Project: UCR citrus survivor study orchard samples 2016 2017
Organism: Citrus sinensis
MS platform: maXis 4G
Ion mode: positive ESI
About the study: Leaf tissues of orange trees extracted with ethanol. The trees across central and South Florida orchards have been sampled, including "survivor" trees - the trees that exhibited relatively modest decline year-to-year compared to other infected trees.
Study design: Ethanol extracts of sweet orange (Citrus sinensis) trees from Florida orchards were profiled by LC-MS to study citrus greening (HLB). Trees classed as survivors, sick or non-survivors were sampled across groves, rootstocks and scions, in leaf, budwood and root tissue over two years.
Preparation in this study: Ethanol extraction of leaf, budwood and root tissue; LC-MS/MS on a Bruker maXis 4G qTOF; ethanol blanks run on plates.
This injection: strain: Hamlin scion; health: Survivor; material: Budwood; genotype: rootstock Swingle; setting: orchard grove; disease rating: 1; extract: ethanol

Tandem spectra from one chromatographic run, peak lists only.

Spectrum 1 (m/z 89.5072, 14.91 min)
dominant [>50%] | 87.0045
minor [4-15%] | 77.9997 86.0067

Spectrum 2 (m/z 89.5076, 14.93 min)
dominant [>50%] | 87.0045
trace [<4%] | 77.9989 86.0081

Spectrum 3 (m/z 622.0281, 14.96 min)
dominant [>50%] | 622.0326
major [15-50%] | 245.9337
minor [4-15%] | 243.9435 252.9740 329.9468 340.2600 433.9897 547.6859 553.1596 553.5861

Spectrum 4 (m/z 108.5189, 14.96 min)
dominant [>50%] | 87.0050 96.0097
major [15-50%] | 90.9483 99.9476
minor [4-15%] | 81.9398 86.0075 95.0109 97.0090 105.0165 106.0166

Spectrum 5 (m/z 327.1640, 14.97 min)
dominant [>50%] | 282.8831 327.1598
major [15-50%] | 188.8715 208.8841 213.0561 226.8976 251.1077 264.8721 271.1035 283.8867

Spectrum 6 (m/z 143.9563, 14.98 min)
dominant [>50%] | 97.9695 113.9642 131.9750
major [15-50%] | 84.9595 115.9793 118.9420 121.9659 122.0185
minor [4-15%] | 126.9584 133.9820

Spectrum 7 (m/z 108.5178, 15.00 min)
dominant [>50%] | 87.0044 96.0103
major [15-50%] | 99.9489
minor [4-15%] | 77.9993 86.0061 90.9478 100.9468 106.0158
trace [<4%] | 88.0064 89.9408

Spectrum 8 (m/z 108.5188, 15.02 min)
dominant [>50%] | 87.0044 96.0092
major [15-50%] | 90.9478 99.9473
minor [4-15%] | 86.0073 95.0118 97.0101 99.0138 105.0161 106.0172

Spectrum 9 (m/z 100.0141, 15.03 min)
dominant [>50%] | 87.0045 96.0098
minor [4-15%] | 78.0005 88.0071 90.9474 97.0098
